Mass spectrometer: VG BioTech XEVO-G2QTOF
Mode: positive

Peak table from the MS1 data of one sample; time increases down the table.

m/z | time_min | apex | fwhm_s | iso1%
648.128 | 4.52 | 7.1e2 | 2 | 28
355.103 | 4.52 | 5.0e2 | 1 | -
472.160 | 4.52 | 3.9e2 | 3 | -
355.107 | 4.53 | 5.4e2 | 1 | 32
472.152 | 4.53 | 3.7e2 | 1 | -
647.142 | 4.54 | 8.3e2 | 1 | -
383.109 | 4.55 | 4.5e2 | 1 | -
648.139 | 4.55 | 5.3e2 | 2 | -
207.139 | 4.55 | 5.0e2 | 3 | -
165.128 | 4.55 | 3.7e2 | 1 | -
141.959 | 4.55 | 3.4e2 | 0 | -
513.106 | 4.56 | 3.8e2 | 2 | -
130.966 | 4.56 | 6.7e2 | 9 | -
240.149 | 4.56 | 4.3e2 | 2 | -
648.118 | 4.56 | 4.8e2 | 1 | 30
113.965 | 4.57 | 3.4e2 | 3 | -
128.954 | 4.57 | 3.4e2 | 1 | -
487.122 | 4.58 | 5.8e2 | 1 | -
209.154 | 4.58 | 4.9e2 | 1 | -
176.110 | 4.58 | 9.3e2 | 3 | -
339.075 | 4.58 | 3.5e2 | 1 | -
487.134 | 4.58 | 3.8e2 | 1 | 31
111.021 | 4.59 | 5.0e2 | 2 | -
127.040 | 4.59 | 4.5e2 | 1 | -
648.124 | 4.59 | 4.9e2 | 1 | -
335.061 | 4.59 | 4.9e2 | 2 | -
171.993 | 4.59 | 3.4e2 | 3 | -
209.154 | 4.60 | 9.0e2 | 2 | -
231.051 | 4.60 | 6.1e2 | 1 | -
388.158 | 4.60 | 4.0e2 | 2 | -
127.039 | 4.61 | 6.5e2 | 2 | -
199.989 | 4.61 | 3.6e2 | 2 | -
137.095 | 4.61 | 4.2e2 | 2 | -
149.046 | 4.61 | 3.8e2 | 2 | -
189.092 | 4.61 | 3.3e2 | 2 | -
133.102 | 4.62 | 9.2e2 | 2 | -
141.960 | 4.62 | 3.6e2 | 1 | -
137.098 | 4.62 | 3.4e2 | 1 | -
161.097 | 4.62 | 4.0e2 | 3 | -
700.226 | 4.63 | 4.3e2 | 1 | -
149.045 | 4.63 | 3.7e2 | 1 | -
631.145 | 4.63 | 3.4e2 | 0 | -
647.111 | 4.63 | 7.0e2 | 0 | 38
502.169 | 4.63 | 6.5e2 | 1 | -
179.106 | 4.63 | 4.5e2 | 2 | -
502.179 | 4.64 | 5.4e2 | 1 | -
648.138 | 4.64 | 3.7e2 | 1 | 42
631.141 | 4.64 | 5.9e2 | 4 | -
110.020 | 4.64 | 5.4e2 | 3 | -
355.116 | 4.65 | 6.0e2 | 2 | -
1202.372 | 4.65 | 3.9e2 | 1 | -
355.111 | 4.65 | 3.5e2 | 1 | -
559.145 | 4.65 | 3.8e2 | 1 | -
647.122 | 4.65 | 9.0e2 | 1 | -
421.107 | 4.65 | 4.2e2 | 1 | -
1223.337 | 4.66 | 3.5e2 | 1 | -
175.037 | 4.66 | 3.4e2 | 2 | -
593.188 | 4.66 | 5.2e2 | 2 | -
557.150 | 4.66 | 4.9e2 | 0 | -
351.106 | 4.66 | 9.2e2 | 3 | -
648.125 | 4.66 | 4.8e2 | 1 | -
182.986 | 4.66 | 9.3e2 | 1 | 14
559.139 | 4.66 | 5.1e2 | 1 | -
197.117 | 4.66 | 3.4e2 | 1 | -
182.985 | 4.67 | 6.9e2 | 8 | 19
1202.390 | 4.67 | 4.2e2 | 4 | -
111.020 | 4.67 | 5.6e2 | 2 | -
421.107 | 4.67 | 4.3e2 | 1 | -
558.170 | 4.68 | 4.4e2 | 3 | -
369.118 | 4.68 | 4.9e2 | 2 | -
647.120 | 4.68 | 8.3e2 | 3 | -
175.040 | 4.68 | 4.4e2 | 3 | -
279.089 | 4.71 | 3.3e2 | 2 | -
130.966 | 4.71 | 9.1e2 | 2 | -
222.098 | 4.71 | 8.7e2 | 3 | -
169.978 | 4.71 | 7.8e2 | 8 | -
175.148 | 4.71 | 3.5e2 | 2 | -
124.113 | 4.71 | 3.8e2 | 2 | -
169.972 | 4.73 | 3.4e2 | 1 | -
205.122 | 4.73 | 6.3e2 | 2 | -
111.021 | 4.73 | 5.0e2 | 2 | -
592.171 | 4.74 | 4.0e2 | 1 | -
128.951 | 4.74 | 7.3e2 | 4 | -
465.099 | 4.74 | 9.4e2 | 1 | -
182.983 | 4.75 | 5.0e2 | 1 | -
648.131 | 4.75 | 4.3e2 | 1 | -
465.084 | 4.75 | 3.9e2 | 1 | -
369.119 | 4.76 | 3.5e2 | 3 | -
130.967 | 4.76 | 7.5e2 | 2 | -
171.992 | 4.76 | 5.3e2 | 1 | -
159.065 | 4.76 | 8.7e2 | 3 | -
647.123 | 4.78 | 8.5e2 | 6 | 28
647.134 | 4.78 | 3.9e2 | 1 | 61
199.986 | 4.79 | 3.4e2 | 2 | -
209.155 | 4.79 | 3.9e2 | 1 | -
647.142 | 4.79 | 3.8e2 | 1 | 33
576.174 | 4.80 | 4.3e2 | 1 | -
182.985 | 4.83 | 4.7e2 | 2 | -
416.349 | 4.83 | 5.4e2 | 1 | -
536.762 | 4.83 | 4.1e2 | 1 | 39
